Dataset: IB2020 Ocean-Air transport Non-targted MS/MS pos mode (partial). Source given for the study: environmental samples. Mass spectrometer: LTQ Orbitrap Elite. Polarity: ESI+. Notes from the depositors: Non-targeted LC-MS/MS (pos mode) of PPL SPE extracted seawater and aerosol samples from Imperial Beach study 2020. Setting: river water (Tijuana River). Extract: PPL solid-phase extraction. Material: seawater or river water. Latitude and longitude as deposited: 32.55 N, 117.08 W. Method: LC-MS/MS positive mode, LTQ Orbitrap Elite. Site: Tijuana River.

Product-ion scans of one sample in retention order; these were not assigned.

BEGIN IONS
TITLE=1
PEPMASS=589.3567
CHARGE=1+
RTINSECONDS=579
589.3533 100
65.7119 1
END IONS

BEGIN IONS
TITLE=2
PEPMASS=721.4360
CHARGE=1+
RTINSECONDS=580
721.4312 100
721.5401 3
721.5896 3
END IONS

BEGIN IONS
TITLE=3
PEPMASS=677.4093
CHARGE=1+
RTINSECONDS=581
677.4059 100
END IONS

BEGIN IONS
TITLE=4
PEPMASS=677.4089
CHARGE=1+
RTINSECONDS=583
677.4058 100
677.5503 4
677.5041 3
END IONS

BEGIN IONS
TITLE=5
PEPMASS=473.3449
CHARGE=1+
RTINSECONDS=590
473.3404 100
473.3042 38
END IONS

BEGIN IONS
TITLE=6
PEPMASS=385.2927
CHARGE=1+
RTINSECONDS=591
385.2927 100
354.2462 1
END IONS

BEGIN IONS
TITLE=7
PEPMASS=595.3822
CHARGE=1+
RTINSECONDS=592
595.3803 100
END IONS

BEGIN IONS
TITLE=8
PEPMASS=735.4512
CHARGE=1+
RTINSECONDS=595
735.4464 100
END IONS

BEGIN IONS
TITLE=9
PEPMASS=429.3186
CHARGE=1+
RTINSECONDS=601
429.3142 100
311.2940 1
340.3286 1
END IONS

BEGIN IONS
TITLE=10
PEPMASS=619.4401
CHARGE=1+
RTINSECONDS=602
619.4372 100
END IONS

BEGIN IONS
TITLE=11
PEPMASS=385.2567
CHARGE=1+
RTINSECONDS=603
385.2530 100
368.3879 1
END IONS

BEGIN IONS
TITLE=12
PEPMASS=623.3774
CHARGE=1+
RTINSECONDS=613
623.3746 100
END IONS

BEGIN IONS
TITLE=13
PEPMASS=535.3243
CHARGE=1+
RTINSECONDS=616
535.3223 100
END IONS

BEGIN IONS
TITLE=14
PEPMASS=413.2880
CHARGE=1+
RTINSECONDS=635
382.2748 100
END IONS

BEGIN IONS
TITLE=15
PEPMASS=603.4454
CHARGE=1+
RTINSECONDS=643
603.4425 100
END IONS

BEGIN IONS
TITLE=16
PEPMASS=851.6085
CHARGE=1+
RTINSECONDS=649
851.6035 100
851.8069 3
851.7439 3
END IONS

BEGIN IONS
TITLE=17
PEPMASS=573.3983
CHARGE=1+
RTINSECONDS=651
573.3951 100
END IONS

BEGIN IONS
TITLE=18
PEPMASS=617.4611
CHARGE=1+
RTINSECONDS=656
617.4581 100
END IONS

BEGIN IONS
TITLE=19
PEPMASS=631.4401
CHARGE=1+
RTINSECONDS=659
631.4368 100
END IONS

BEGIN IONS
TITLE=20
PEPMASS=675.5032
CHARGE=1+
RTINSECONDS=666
675.5001 100
END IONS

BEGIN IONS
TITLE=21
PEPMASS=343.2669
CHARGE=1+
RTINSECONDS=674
343.2680 100
95.0850 11
245.2269 8
109.1007 8
81.0694 8
83.0852 7
121.1007 7
161.1321 7
97.1008 7
123.1164 6
311.2381 6
133.1009 6
263.2358 6
69.0696 6
149.1321 6
325.2506 6
135.1163 6
123.0798 5
311.2014 4
107.0849 4
171.1173 4
145.1006 4
159.1166 4
147.1163 4
175.1475 4
119.0847 4
325.2155 4
163.1474 4
151.1114 3
232.0881 3
283.2355 3
END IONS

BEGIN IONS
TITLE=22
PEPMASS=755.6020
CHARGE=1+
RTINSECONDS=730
755.5979 100
500.8401 1
END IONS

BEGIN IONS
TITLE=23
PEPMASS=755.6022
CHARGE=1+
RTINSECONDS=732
755.5980 100
184.0727 2
496.3570 1
340.2166 1
614.2689 1
END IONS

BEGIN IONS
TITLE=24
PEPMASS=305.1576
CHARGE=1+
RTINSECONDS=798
305.1562 100
305.0925 16
305.0177 4
304.0871 3
END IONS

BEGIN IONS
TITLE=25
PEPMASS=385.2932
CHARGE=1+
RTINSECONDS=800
385.1433 100
384.1357 12
END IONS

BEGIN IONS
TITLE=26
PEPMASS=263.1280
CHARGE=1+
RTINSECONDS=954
203.1059 100
245.1158 90
217.1216 66
245.1520 50
203.1423 43
189.0908 38
189.1636 36
245.2254 33
189.1267 33
217.1580 32
231.1008 30
175.1117 29
135.1161 29
203.0685 28
231.1364 28
179.0333 25
217.0842 23
121.1006 22
147.1164 22
203.1788 21
235.1323 21
185.1317 21
227.1062 21
245.0789 20
95.0851 19
133.1001 18
107.0848 18
161.0954 17
81.0694 17
181.0717 17
161.1318 17
245.1888 17
175.0742 16
221.1132 16
171.1166 15
231.1726 15
END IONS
